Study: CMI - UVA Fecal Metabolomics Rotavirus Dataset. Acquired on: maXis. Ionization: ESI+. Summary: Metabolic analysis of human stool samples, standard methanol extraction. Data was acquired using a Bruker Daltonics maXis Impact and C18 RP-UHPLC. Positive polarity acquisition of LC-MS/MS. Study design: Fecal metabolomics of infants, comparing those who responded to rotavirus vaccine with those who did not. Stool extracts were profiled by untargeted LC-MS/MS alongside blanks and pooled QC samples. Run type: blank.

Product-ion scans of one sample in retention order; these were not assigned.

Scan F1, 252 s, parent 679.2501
645.5536 10%
631.0253 9%
589.9986 13%
559.0677 10%
471.1936 9%
468.8909 11%
414.9276 9%
396.0231 9%
366.9229 9%
366.1477 24%
365.1408 100%
337.1019 55%
315.9308 9%
305.9695 11%
268.8989 8%
263.9658 13%
263.0992 9%
239.7920 9%
231.0019 9%
186.9373 9%
133.0813 10%
107.0449 8%

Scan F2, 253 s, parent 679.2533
659.7802 8%
623.0164 7%
538.9857 6%
512.8340 6%
502.5159 6%
477.0428 6%
476.4795 6%
444.9669 7%
378.4195 7%
367.1391 8%
366.1400 28%
365.1352 100%
358.9364 7%
338.1172 12%
337.1029 78%
291.0458 6%
289.0610 6%
223.0590 6%
214.9418 6%
180.0043 6%
139.0087 8%
85.0272 6%

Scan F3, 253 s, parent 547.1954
462.0617 12%
459.1362 8%
454.9130 8%
453.9560 7%
425.1840 8%
414.7988 7%
411.9476 8%
338.1128 37%
337.1068 100%
336.9178 8%
334.1164 8%
255.0330 7%
252.9505 8%
233.0771 12%
226.9358 8%
202.9130 8%
197.0816 11%
197.0150 7%
195.1141 9%
172.8979 7%
118.9118 8%
114.0951 10%

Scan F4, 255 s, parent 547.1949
539.9650 7%
526.5104 8%
507.4753 7%
498.9861 7%
495.0441 7%
480.9978 9%
442.4880 7%
432.0525 9%
431.0493 9%
369.4486 9%
338.1114 18%
337.1043 100%
313.8524 10%
285.0747 9%
277.9498 10%
275.9496 7%
251.1297 8%
233.0769 21%
229.9264 7%
191.9877 9%
112.9223 9%
84.0485 9%

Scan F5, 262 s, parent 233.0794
233.0807 100%
218.0726 11%
215.0244 9%
209.9990 12%
209.0688 9%
208.9791 14%
204.0169 7%
197.0166 10%
193.0018 10%
190.9690 10%
181.0481 9%
179.0613 7%
166.0087 10%
164.0744 13%
147.9840 14%
143.9961 7%
134.0291 9%
129.0564 7%
125.9897 8%
115.0355 9%
105.0355 9%
84.9605 10%

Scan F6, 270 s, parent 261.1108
261.1129 100%
259.0107 10%
256.0354 5%
255.0382 5%
238.0421 6%
235.0611 12%
232.9658 9%
228.1072 8%
217.0056 8%
215.0160 5%
214.9594 6%
213.8295 9%
205.1098 7%
195.1390 8%
190.8909 5%
168.9534 5%
163.1470 13%
149.0068 8%
131.0191 9%
119.0494 28%
105.0298 28%

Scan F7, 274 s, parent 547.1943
537.0062 6%
518.9987 9%
485.8304 6%
418.1150 8%
405.9947 9%
365.1321 6%
346.9927 13%
339.1083 11%
338.1066 32%
337.1025 100%
295.9023 6%
293.0101 7%
276.9706 9%
249.8953 7%
245.9394 9%
229.9354 7%
217.0823 9%
185.9487 7%
180.8660 8%
172.8804 6%
167.0046 9%
149.0105 6%

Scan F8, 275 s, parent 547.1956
507.4924 14%
498.4899 12%
475.0955 10%
469.4545 10%
460.2206 11%
451.0114 12%
447.4203 12%
433.9518 18%
417.0448 11%
404.0139 12%
401.8663 13%
400.1014 11%
375.0109 12%
365.1326 17%
338.1075 31%
337.1069 100%
317.9607 12%
172.9473 10%
131.0009 11%
119.9564 11%
115.9631 23%
105.0289 10%

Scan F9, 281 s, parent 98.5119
96.8671 30%
96.0101 22%
88.0019 22%
87.0285 36%
87.0051 100%
82.0624 15%
79.9982 29%

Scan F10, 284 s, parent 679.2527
609.3171 9%
568.9467 11%
546.9396 9%
524.5484 12%
474.9505 12%
441.0490 11%
367.1477 7%
366.1391 32%
365.1325 100%
365.0789 11%
364.9740 9%
356.2107 9%
337.1109 87%
329.0242 8%
277.0048 8%
274.9249 9%
255.1269 9%
243.0961 7%
193.8467 9%
157.0210 10%
144.0679 10%
98.0656 7%

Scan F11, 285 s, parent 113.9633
113.9644 100%
109.0117 10%
100.0070 16%
90.9451 29%
88.0760 10%

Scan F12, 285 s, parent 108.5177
103.9959 17%
96.0091 68%
95.9921 13%
87.0040 100%
86.9862 14%
86.0069 10%
82.9962 10%
77.9994 23%

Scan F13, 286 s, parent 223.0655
223.0653 91%
211.0593 26%
209.0105 68%
194.9937 34%
191.0027 100%
188.9686 33%
182.9881 31%
182.9482 27%
177.9570 26%
166.9814 26%
166.9302 28%
163.0242 35%
161.9906 36%
160.9912 30%
149.0562 26%
139.8952 27%
137.9400 26%
136.9282 45%
123.0773 31%
105.0321 51%
97.9666 26%
76.9290 34%

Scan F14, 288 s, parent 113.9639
113.9645 100%
109.0123 10%
108.0126 8%
104.0142 11%
90.9491 27%

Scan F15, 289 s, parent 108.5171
99.9469 19%
97.0091 15%
96.0097 23%
87.0041 100%
78.9936 29%

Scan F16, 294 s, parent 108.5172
105.0168 14%
99.0171 9%
97.0102 15%
96.0088 37%
87.0033 100%
86.0014 12%
77.9965 45%
77.0013 11%

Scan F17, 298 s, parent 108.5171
105.0360 14%
105.0036 12%
96.0482 6%
96.0083 56%
95.8650 7%
87.0307 5%
87.0038 100%

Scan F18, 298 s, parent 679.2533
594.9856 9%
475.8551 9%
423.2779 9%
371.2066 10%
366.1414 39%
365.7854 14%
365.1357 98%
363.2652 11%
341.0692 9%
338.1102 22%
337.1025 100%
315.1779 8%
273.3304 11%
262.1121 9%
253.1102 10%
250.9282 9%
242.9826 9%
210.8899 10%
202.8206 9%
202.1258 9%
175.0362 10%
163.0786 18%

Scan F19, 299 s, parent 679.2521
630.0443 6%
579.9149 6%
568.0352 6%
538.3750 7%
516.9784 5%
469.0375 6%
458.9721 6%
435.5076 7%
422.8747 6%
380.7912 6%
366.1373 22%
365.1363 100%
365.0959 6%
343.0634 6%
338.1030 15%
337.1047 33%
312.9002 6%
267.1638 6%
229.0245 6%
163.0175 5%
157.0177 5%
155.0102 7%

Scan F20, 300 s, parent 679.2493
623.3141 9%
516.1097 7%
474.9546 10%
434.9555 8%
394.8878 7%
371.0994 8%
367.1545 10%
366.1345 17%
366.1046 8%
365.1349 100%
365.0763 7%
338.1616 8%
338.1096 10%
337.1054 82%
335.1385 11%
278.0950 7%
225.0466 8%
198.0159 9%
173.0176 8%
160.9984 8%
139.0193 8%
124.0891 9%

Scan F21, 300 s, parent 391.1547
391.1569 100%
389.2475 11%
389.2048 10%
389.0411 11%
367.1798 12%
355.0622 12%
353.2125 9%
316.9494 11%
298.9646 20%
267.0616 12%
266.9393 14%
262.0081 15%
242.0923 13%
238.9784 12%
233.0855 13%
178.9996 19%
165.9938 10%
165.0519 9%
149.0622 9%
142.0419 9%
120.9559 16%
99.9893 15%

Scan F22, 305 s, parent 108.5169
106.0358 9%
106.0058 5%
96.0096 83%
88.0244 11%
88.0080 10%
87.0054 100%
86.0048 12%
85.0059 12%
77.9967 10%

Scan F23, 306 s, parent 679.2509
659.5158 14%
647.9109 12%
615.9704 11%
601.5015 12%
600.7991 13%
569.7289 18%
566.8019 12%
524.2670 11%
503.0756 12%
409.0559 16%
398.2990 12%
378.1867 13%
367.1805 13%
366.1394 28%
365.1357 100%
342.9201 13%
337.1108 57%
267.0285 14%
197.0172 17%
151.0316 11%
149.0604 12%
139.0054 14%

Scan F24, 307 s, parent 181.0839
181.0842 100%
168.0920 11%
163.0280 9%
159.9715 25%
147.0050 12%
145.0172 11%
141.9597 30%
141.9189 7%
140.9604 10%
139.0800 9%
139.0334 15%
130.9632 12%
124.0468 10%
123.0372 6%
115.0005 5%
113.9662 13%
105.0465 13%
105.0342 10%
97.9646 14%
97.0629 9%
81.0727 15%
80.0798 4%

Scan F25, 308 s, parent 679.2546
642.0687 6%
613.2651 6%
602.5751 6%
530.8170 7%
512.9417 7%
473.9860 8%
444.8473 6%
407.0137 6%
385.2148 7%
366.1428 10%
365.1403 100%
353.1613 6%
338.1166 11%
337.1077 33%
331.0587 6%
314.1083 5%
266.9755 6%
223.0627 7%
210.1869 6%
205.9386 6%
153.0238 6%
132.9576 6%

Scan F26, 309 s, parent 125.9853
117.9598 9%
98.0707 9%
96.0672 9%
92.0247 10%
84.9591 100%

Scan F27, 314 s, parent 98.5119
97.0090 77%
96.0072 65%
95.8880 20%
95.0112 21%
88.0229 16%
87.0049 100%
85.0219 20%
80.9788 16%
79.0186 21%
77.9999 16%
75.0103 22%

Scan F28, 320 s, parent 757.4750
757.4691 100%
737.4977 5%
673.0038 6%
609.7603 5%
594.9351 6%
553.3231 6%
544.0031 7%
527.7862 5%
507.2787 6%
484.4492 6%
393.7952 5%
381.2864 5%
376.6855 6%
353.9406 6%
347.1676 5%
277.2231 6%
261.1256 5%
250.1377 9%
214.8586 5%
179.0020 5%
163.0312 5%
128.1439 5%

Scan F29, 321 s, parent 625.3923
625.3922 100%
623.0469 11%
622.0265 51%
620.4273 4%
540.0061 4%
500.3601 4%
427.9699 3%
415.9917 3%
311.1434 3%
291.9332 3%
287.1499 3%
265.9445 4%
248.9197 5%
245.9459 4%
243.9413 4%
214.9727 3%
214.1470 3%
193.9657 3%
182.9714 4%
174.8949 3%
160.9919 7%
110.1065 4%

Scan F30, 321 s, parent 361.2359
361.2349 100%
326.0858 10%
312.8873 6%
290.0099 8%
276.9117 6%
266.8253 6%
253.0348 6%
243.1872 8%
229.0746 7%
205.0404 6%
182.9604 8%
168.8871 6%
165.0826 8%
164.0756 11%
163.0744 33%
146.8895 7%
144.0770 9%
134.0885 8%
111.0124 8%
106.0378 13%
105.0344 12%
97.0620 9%

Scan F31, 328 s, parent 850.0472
808.9908 40%
807.9982 100%
751.0638 12%
740.9726 10%
717.7394 10%
675.9682 11%
598.9732 10%
552.1237 10%
523.9429 10%
456.9288 14%
455.1917 10%
421.9059 11%
387.1695 9%
337.1100 9%
297.9285 15%
294.8617 10%
246.9200 10%
233.0831 10%
229.0400 9%
227.0566 10%
133.0194 9%
132.9854 10%

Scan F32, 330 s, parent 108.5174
97.9322 16%
97.0335 19%
96.0097 100%
95.9536 13%
95.0092 16%
93.0441 4%
88.0031 13%
87.0019 65%
85.9361 20%
77.9939 17%

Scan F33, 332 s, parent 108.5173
98.0144 13%
96.0088 44%
95.0092 5%
94.0268 8%
87.0037 100%
86.0076 7%
85.0222 8%
77.9980 6%
77.0007 9%

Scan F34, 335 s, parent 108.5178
107.0144 20%
98.0163 11%
96.0095 100%
87.0049 53%
86.0056 26%
82.9963 28%
77.9987 9%

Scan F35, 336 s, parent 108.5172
99.9441 12%
97.0099 16%
96.0318 6%
96.0102 51%
95.0134 13%
87.0032 100%
86.0052 14%
82.9956 13%
77.9958 5%

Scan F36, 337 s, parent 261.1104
261.1112 100%
254.9737 10%
250.9099 4%
247.0867 6%
243.1190 6%
221.0471 6%
219.1990 21%
208.9161 7%
203.8888 5%
194.9870 6%
178.9986 6%
174.8763 13%
160.9868 5%
159.9691 10%
152.8929 4%
149.9859 11%
136.0095 12%
113.0604 10%
100.1095 8%

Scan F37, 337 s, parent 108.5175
106.0450 6%
105.0158 12%
97.0098 30%
96.0069 74%
92.9454 14%
90.9002 14%
87.0041 100%
86.0096 59%
85.0063 20%

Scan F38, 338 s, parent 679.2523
559.9888 8%
514.2007 11%
456.3434 9%
454.9682 10%
439.1444 6%
376.2072 6%
367.1394 11%
366.1402 13%
365.1395 100%
355.1916 7%
347.1476 9%
337.1047 30%
337.0670 13%
267.0491 7%
261.1108 7%
253.0715 6%
249.0703 6%
219.0428 6%
152.0458 9%
139.0730 8%
135.1202 8%
119.0831 13%

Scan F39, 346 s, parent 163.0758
151.9459 7%
128.0544 11%
120.0233 4%
105.0327 100%
88.9522 9%

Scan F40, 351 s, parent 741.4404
741.4431 100%
738.5151 11%
737.4886 10%
669.3405 9%
631.8641 9%
621.1897 6%
606.8239 6%
543.0072 8%
521.0948 9%
384.8777 7%
375.1513 7%
372.8304 7%
349.0163 7%
337.0943 23%
315.8553 8%
288.1470 8%
282.0649 7%
270.8705 8%
250.7453 8%
237.1496 8%
198.0928 7%
141.0936 6%

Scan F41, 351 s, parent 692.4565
692.4604 100%
543.1940 16%
535.3079 20%
458.5467 20%
365.1517 26%
321.2462 14%
303.0266 19%
299.0523 14%
277.2144 41%
260.8774 17%
251.1292 29%
227.0844 18%
171.0390 14%
159.1224 14%
149.1019 17%
147.0804 12%
144.0637 15%
133.0895 20%
121.0670 32%
118.0783 14%
111.0805 12%
107.0897 18%

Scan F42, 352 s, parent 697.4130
697.4151 100%
694.4810 9%
691.8678 5%
576.2593 5%
549.1858 5%
546.9932 8%
544.7675 5%
434.4563 8%
395.8339 5%
338.1061 6%
337.1001 7%
318.9939 5%
318.8781 5%
306.2046 5%
301.1681 5%
294.9846 5%
270.9234 5%
269.9916 5%
257.0541 5%
250.1410 7%
180.0704 5%
179.0049 5%

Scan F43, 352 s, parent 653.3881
653.3840 60%
650.4578 4%
649.4423 3%
641.5089 3%
566.9777 3%
525.0253 2%
419.2042 2%
365.1283 2%
340.1150 2%
339.1134 4%
338.1092 20%
337.1066 100%
298.9843 2%
290.9578 2%
264.9677 2%
239.0659 2%
216.9106 2%
215.0219 3%
139.0079 2%
123.0053 2%
105.0314 2%
80.9503 2%

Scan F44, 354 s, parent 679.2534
657.9912 10%
621.4765 14%
599.8497 11%
551.2574 13%
393.0280 9%
379.0088 9%
366.1419 57%
366.0815 12%
365.1357 100%
339.0736 11%
337.1001 61%
277.8242 9%
275.9468 9%
259.9850 10%
230.9944 14%
224.9524 10%
211.0528 9%
189.0364 8%
185.0614 11%
160.1266 8%
121.0671 15%
105.0341 8%

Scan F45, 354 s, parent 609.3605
609.3610 100%
535.8307 4%
505.2873 5%
501.1447 5%
428.3148 4%
399.1866 4%
357.2208 4%
338.1014 5%
306.9807 7%
306.2962 4%
303.0004 4%
292.8380 4%
266.9099 5%
252.9298 6%
249.1907 4%
248.8144 5%
242.9219 5%
233.0817 4%
228.0671 4%
199.0650 6%
152.0118 4%
150.0648 5%

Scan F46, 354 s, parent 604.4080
604.4115 100%
601.4915 24%
561.0624 30%
477.8590 23%
471.3284 27%
471.1532 25%
448.2247 24%
434.9701 23%
337.0986 39%
312.9180 23%
305.9608 28%
277.2160 35%
275.2021 27%
270.9241 26%
261.0088 35%
235.1330 40%
209.1178 24%
206.8540 29%
161.0825 40%
133.0823 26%
91.0581 28%
89.0588 28%

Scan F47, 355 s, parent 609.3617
609.3641 100%
533.0832 3%
529.0488 4%
488.5242 5%
473.0981 3%
455.1844 5%
406.9770 4%
384.9198 3%
369.1865 3%
338.1114 7%
337.1030 17%
273.1089 4%
227.0871 3%
221.1601 5%
207.0023 4%
205.1062 4%
204.0558 4%
170.0943 3%
148.8946 3%
139.0063 4%
117.0885 4%
95.0525 4%

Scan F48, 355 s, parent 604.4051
604.4041 100%
601.2128 18%
545.0298 26%
494.9376 23%
487.2917 17%
459.0251 17%
447.2438 19%
419.2387 25%
407.9394 18%
392.9773 19%
323.2433 21%
316.9882 19%
305.0049 20%
271.1193 16%
230.1346 19%
215.0246 31%
197.0124 15%
139.0073 20%
133.0875 19%
131.0739 19%
121.0657 15%
115.0749 17%

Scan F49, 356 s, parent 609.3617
609.3615 100%
607.3735 10%
543.7664 13%
536.1351 10%
417.1169 13%
403.1987 10%
397.7809 12%
361.2003 11%
355.2271 11%
317.9438 12%
307.9108 11%
272.1652 11%
246.9974 14%
233.1864 11%
199.0597 12%
178.1315 13%
170.0486 13%
157.0639 10%
140.0829 16%
126.0286 17%
124.0514 11%
100.0744 12%

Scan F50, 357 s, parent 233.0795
233.0764 100%
223.1519 6%
223.0190 11%
212.1444 8%
193.1211 12%
192.9500 5%
188.0719 13%
185.0381 7%
179.0675 7%
178.9988 8%
170.9817 8%
106.0316 12%
105.0302 7%

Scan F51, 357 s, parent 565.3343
565.3321 100%
563.3649 8%
563.3192 10%
519.8493 6%
450.2657 6%
432.0876 8%
406.8470 6%
394.8927 7%
364.2321 6%
337.1108 24%
334.9624 6%
315.1373 6%
295.1386 7%
254.9781 5%
249.0439 6%
234.0855 6%
227.0581 6%
197.0048 6%
167.8835 5%
160.9924 7%
150.0626 6%
82.0023 5%

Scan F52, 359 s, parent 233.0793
233.0789 100%
210.1234 13%
197.0254 12%
194.9888 9%
191.9381 8%
188.9421 13%
183.8881 15%
173.1166 12%
160.9753 12%
157.0858 14%
132.9494 13%
130.0757 10%
124.9948 13%
118.9436 11%
115.0073 9%
106.9981 14%
105.0349 20%

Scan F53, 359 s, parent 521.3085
521.3066 100%
451.4944 8%
446.1760 5%
412.9846 5%
412.9522 8%
368.9837 6%
365.1319 6%
349.3137 5%
337.1122 12%
317.1986 5%
313.0296 6%
276.9633 5%
245.1226 6%
237.1158 8%
184.9466 5%
183.0678 6%
165.0002 7%
164.0490 5%
153.9371 6%
149.0567 5%
121.0987 6%
112.8957 5%

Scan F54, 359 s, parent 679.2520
629.8088 8%
522.9721 13%
411.0786 8%
410.8152 8%
401.7252 7%
366.9493 11%
366.9164 9%
366.1456 40%
365.1358 100%
359.1583 9%
337.1033 68%
332.2340 7%
321.2234 9%
258.8513 8%
233.1932 16%
230.1485 7%
211.1029 14%
204.9577 12%
184.0676 7%
179.0039 12%
128.9535 10%
77.0045 7%

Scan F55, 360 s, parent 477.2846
477.2827 100%
475.3055 6%
450.7723 6%
435.0921 5%
397.8094 7%
383.2443 7%
365.1285 6%
315.0909 7%
313.2185 6%
312.2151 6%
307.0651 7%
292.9549 5%
282.0932 5%
249.0724 6%
215.0074 8%
199.0621 13%
185.9245 5%
177.1126 12%
157.0180 15%
150.9763 7%
123.0431 6%
111.0397 7%

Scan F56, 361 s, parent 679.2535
634.3723 6%
561.9357 9%
560.8745 8%
554.0642 9%
516.8719 7%
509.0311 6%
472.2052 8%
407.0865 8%
384.2526 11%
367.1470 14%
366.1465 8%
365.1375 100%
338.1066 15%
337.1049 38%
315.9051 7%
314.7593 9%
224.9964 7%
224.1390 7%
203.0252 7%
189.0493 7%
138.9698 8%
113.1037 7%

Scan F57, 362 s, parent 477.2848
477.2870 100%
475.3022 12%
451.2128 9%
419.2030 13%
409.0513 9%
397.2520 11%
378.9902 10%
366.1552 10%
365.1490 9%
363.1783 17%
337.2129 9%
327.2809 10%
318.1916 9%
311.1530 10%
298.0182 10%
243.9613 14%
233.0740 11%
173.0222 10%
171.0148 14%
159.0139 11%
128.0636 10%
126.0319 10%

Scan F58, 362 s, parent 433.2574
433.2586 100%
430.2413 12%
422.9464 8%
334.1346 9%
327.0728 9%
310.9546 9%
281.0070 8%
269.1018 9%
218.9835 9%
218.0239 9%
216.0358 15%
192.1215 8%
191.1213 9%
163.0653 10%
162.0982 9%
157.0125 12%
150.9067 7%
141.0204 9%
137.0897 10%
132.1045 10%
123.1181 22%
109.1002 7%

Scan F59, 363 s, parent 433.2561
433.2567 100%
431.1858 6%
430.9298 7%
413.2699 7%
385.2408 9%
373.2058 14%
349.9726 8%
345.0673 7%
342.2095 5%
338.0634 10%
337.1025 7%
321.8709 9%
295.1989 12%
271.1702 7%
261.1006 9%
248.9414 7%
243.0713 5%
229.1230 13%
183.0271 7%
159.0715 12%
146.8898 9%
134.1672 6%

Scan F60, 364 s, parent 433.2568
433.2538 100%
401.1663 11%
377.1361 10%
353.0124 19%
350.2771 16%
320.9157 16%
315.0531 14%
264.9532 12%
234.9589 14%
215.0193 10%
208.9495 17%
197.0163 20%
192.0753 22%
183.0530 15%
178.1661 13%
171.0335 14%
163.0303 13%
158.0268 18%
140.0697 12%
134.0732 11%
114.9518 16%
80.9489 18%

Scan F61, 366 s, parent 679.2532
677.4660 10%
663.0593 17%
606.9938 12%
593.9928 10%
589.0440 12%
478.7629 13%
450.0210 14%
446.8655 10%
402.8148 10%
365.1407 100%
361.2653 11%
357.9628 11%
338.1093 31%
337.2374 10%
337.1028 52%
314.8408 17%
301.0677 12%
287.0364 10%
162.9176 10%
139.0013 10%
130.9041 12%
82.9461 10%

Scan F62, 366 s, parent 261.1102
261.1109 100%
258.9908 5%
242.1918 7%
238.0161 4%
225.0659 3%
223.0397 4%
218.9982 6%
212.1419 9%
209.9907 10%
177.9939 6%
165.8869 5%
154.9814 6%
105.0361 25%
100.9702 6%
95.0829 6%

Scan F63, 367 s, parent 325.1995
325.2030 100%
285.0669 10%
267.0990 6%
250.2290 7%
242.1974 8%
235.9289 6%
231.0810 14%
208.9969 7%
200.9647 7%
193.0192 7%
183.0318 11%
171.9588 7%
142.1214 6%
139.0058 10%
132.9311 6%
132.8902 8%
115.9582 7%
110.9773 7%
95.0157 15%
87.0346 7%
80.9499 7%
77.0045 7%
